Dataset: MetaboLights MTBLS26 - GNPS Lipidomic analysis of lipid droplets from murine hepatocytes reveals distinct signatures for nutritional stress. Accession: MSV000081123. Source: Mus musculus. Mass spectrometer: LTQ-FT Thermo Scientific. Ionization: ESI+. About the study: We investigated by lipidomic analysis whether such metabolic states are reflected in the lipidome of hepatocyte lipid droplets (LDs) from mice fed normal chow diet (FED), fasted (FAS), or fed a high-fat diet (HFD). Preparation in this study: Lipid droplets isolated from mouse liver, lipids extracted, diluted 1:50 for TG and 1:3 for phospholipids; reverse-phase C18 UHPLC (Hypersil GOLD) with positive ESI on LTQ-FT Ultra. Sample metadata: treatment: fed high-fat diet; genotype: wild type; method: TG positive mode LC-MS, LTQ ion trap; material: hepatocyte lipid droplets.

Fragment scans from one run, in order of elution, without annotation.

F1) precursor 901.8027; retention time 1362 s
577.4924; 15%
578.4600; 20%
579.4459; 20%
601.4685; 75%
602.5042; 41%
603.5178; 26%
604.5023; 13%
627.4185; 17%
883.6518; 100%
884.6724; 48%

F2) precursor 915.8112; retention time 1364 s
264.2948; 100%
340.1818; 5%
365.1818; 5%
549.8033; 22%
579.5808; 19%
587.6284; 88%
609.4083; 11%
705.6390; 21%
887.5818; 12%
897.1818; 8%

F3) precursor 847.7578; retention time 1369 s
547.5381; 47%
550.3378; 48%
573.5317; 61%
574.3808; 100%
575.6520; 81%
576.3760; 69%
578.6660; 10%
812.5034; 13%
830.4635; 27%
830.9826; 14%

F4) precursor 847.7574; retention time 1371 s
547.6444; 22%
548.5645; 21%
549.4724; 22%
550.2517; 18%
550.7789; 24%
573.5248; 41%
574.4948; 65%
576.3641; 100%
578.5932; 23%
830.7485; 21%

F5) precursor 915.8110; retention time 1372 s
264.2270; 100%
265.3308; 15%
339.2727; 6%
586.6876; 18%
587.7179; 31%
603.1818; 5%
859.4546; 5%
865.6346; 26%
869.7807; 14%
880.7273; 7%

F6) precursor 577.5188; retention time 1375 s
135.0680; 14%
148.9990; 13%
163.0140; 11%
239.0633; 27%
247.1556; 30%
265.1583; 100%
313.2122; 26%
320.1768; 12%
321.2267; 16%
503.4557; 16%

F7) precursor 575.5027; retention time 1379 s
134.9740; 28%
149.0370; 32%
237.1483; 57%
245.1191; 38%
263.1201; 65%
265.2089; 83%
313.2635; 60%
319.2028; 100%
339.2564; 67%
501.4250; 41%

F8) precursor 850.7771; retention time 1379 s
549.4512; 33%
550.4726; 62%
551.4869; 17%
552.4368; 15%
575.5162; 50%
576.4660; 100%
577.4911; 44%
578.4669; 74%
604.4822; 10%
832.5156; 27%

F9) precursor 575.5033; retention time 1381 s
135.0009; 32%
148.9998; 32%
237.1545; 69%
245.2082; 35%
263.1181; 72%
265.1881; 75%
313.2515; 60%
319.1974; 100%
339.2396; 75%
501.4438; 44%

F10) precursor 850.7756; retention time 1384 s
549.3996; 28%
550.4160; 56%
551.4604; 16%
552.4532; 14%
575.4439; 44%
576.4134; 100%
577.4816; 46%
578.4572; 71%
579.4442; 9%
832.4688; 18%

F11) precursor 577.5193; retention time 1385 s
134.9917; 16%
149.0853; 13%
163.0504; 10%
239.0857; 34%
247.1725; 26%
265.1866; 100%
313.2051; 21%
320.2334; 11%
321.2285; 16%
503.4112; 15%

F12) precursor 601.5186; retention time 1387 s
163.0323; 25%
175.0517; 21%
245.1726; 30%
247.1578; 22%
263.1451; 57%
265.1828; 71%
319.1976; 100%
339.2609; 55%
527.4427; 39%
545.4564; 21%

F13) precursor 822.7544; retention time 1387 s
523.3812; 27%
549.3841; 100%
551.4739; 30%
577.4185; 37%
805.4802; 8%

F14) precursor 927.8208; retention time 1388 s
577.4203; 11%
578.4730; 16%
579.4592; 6%
604.4525; 10%
627.5026; 12%
628.4877; 20%
653.4990; 10%
654.5269; 13%
892.7510; 9%
910.5850; 100%

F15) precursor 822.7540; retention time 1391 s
523.4211; 29%
549.4229; 100%
551.4866; 28%
577.4551; 32%
805.3734; 7%

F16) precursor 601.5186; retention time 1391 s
245.1016; 30%
263.1100; 70%
265.1637; 73%
319.1870; 100%
321.2049; 21%
337.2066; 32%
339.2311; 52%
509.4686; 23%
527.4346; 50%
545.4016; 30%

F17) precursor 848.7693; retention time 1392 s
263.3100; 1%
313.1302; 2%
549.3908; 64%
551.4301; 16%
575.4224; 100%
575.9664; 1%
577.4355; 76%
603.4251; 9%
831.4835; 15%
832.0693; 2%

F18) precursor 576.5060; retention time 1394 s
134.9798; 32%
149.0017; 34%
237.1122; 65%
245.1324; 29%
263.1590; 67%
265.2043; 79%
313.2314; 42%
319.1945; 100%
339.2553; 63%
501.4405; 33%

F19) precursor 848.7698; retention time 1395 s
313.1790; 1%
549.4222; 60%
551.4590; 16%
575.4360; 100%
577.4321; 75%
603.4583; 8%
813.6349; 1%
831.4664; 16%
831.9952; 2%

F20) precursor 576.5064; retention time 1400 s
135.0039; 29%
149.0064; 33%
163.0529; 29%
237.1542; 64%
263.1464; 65%
265.2199; 70%
313.2067; 40%
319.1914; 100%
339.2707; 54%
501.4266; 28%

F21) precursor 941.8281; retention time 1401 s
265.0481; 6%
575.4971; 55%
577.5742; 30%
601.5192; 60%
603.6178; 20%
613.8615; 6%
631.2878; 5%
659.6294; 10%
895.5323; 100%
913.8203; 17%

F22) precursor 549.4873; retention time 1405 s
135.0094; 28%
136.9751; 15%
149.0015; 17%
219.0919; 36%
237.1222; 100%
239.0318; 38%
247.1539; 14%
265.1661; 39%
313.1834; 66%
475.5226; 15%

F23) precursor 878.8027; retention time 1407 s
577.4636; 52%
578.4556; 100%
579.4764; 71%
580.4414; 13%
602.4263; 10%
603.5039; 42%
604.5400; 80%
605.5184; 39%
860.6056; 22%
861.6183; 54%

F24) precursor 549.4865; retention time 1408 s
134.9624; 31%
136.9989; 14%
149.0047; 19%
219.1035; 34%
237.0955; 100%
239.0869; 39%
265.1810; 38%
293.2386; 14%
313.2398; 70%
475.3856; 16%

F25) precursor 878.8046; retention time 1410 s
577.4873; 56%
578.4747; 100%
579.4813; 42%
580.4990; 10%
602.4517; 10%
603.4910; 41%
604.4893; 73%
605.4700; 33%
860.5286; 23%
861.6438; 30%

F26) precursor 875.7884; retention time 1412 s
575.4461; 92%
576.5295; 11%
577.4839; 51%
578.4787; 6%
601.4033; 100%
602.4471; 13%
603.4843; 28%
839.6126; 8%
857.5699; 49%
858.6957; 9%

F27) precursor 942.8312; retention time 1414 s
575.5490; 14%
576.6210; 72%
577.4001; 10%
578.5670; 49%
601.5787; 25%
602.4884; 84%
686.6606; 24%
895.7364; 20%
896.6953; 100%
914.7236; 30%

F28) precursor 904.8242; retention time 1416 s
577.0392; 24%
579.5352; 14%
603.4631; 63%
604.4315; 100%
605.4747; 81%
607.6190; 9%
630.4988; 25%
631.6361; 28%
869.5350; 10%
887.1242; 18%

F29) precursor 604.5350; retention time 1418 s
149.0534; 11%
247.1471; 29%
248.1859; 9%
265.1377; 100%
266.2172; 38%
321.2234; 15%
339.2229; 16%
340.3727; 10%
529.5055; 13%
530.4680; 10%

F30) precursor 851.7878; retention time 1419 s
550.4323; 10%
551.4539; 37%
552.4202; 18%
575.4504; 4%
576.4891; 17%
577.4459; 100%
578.4923; 50%
579.4921; 14%
833.5415; 9%
834.5205; 5%
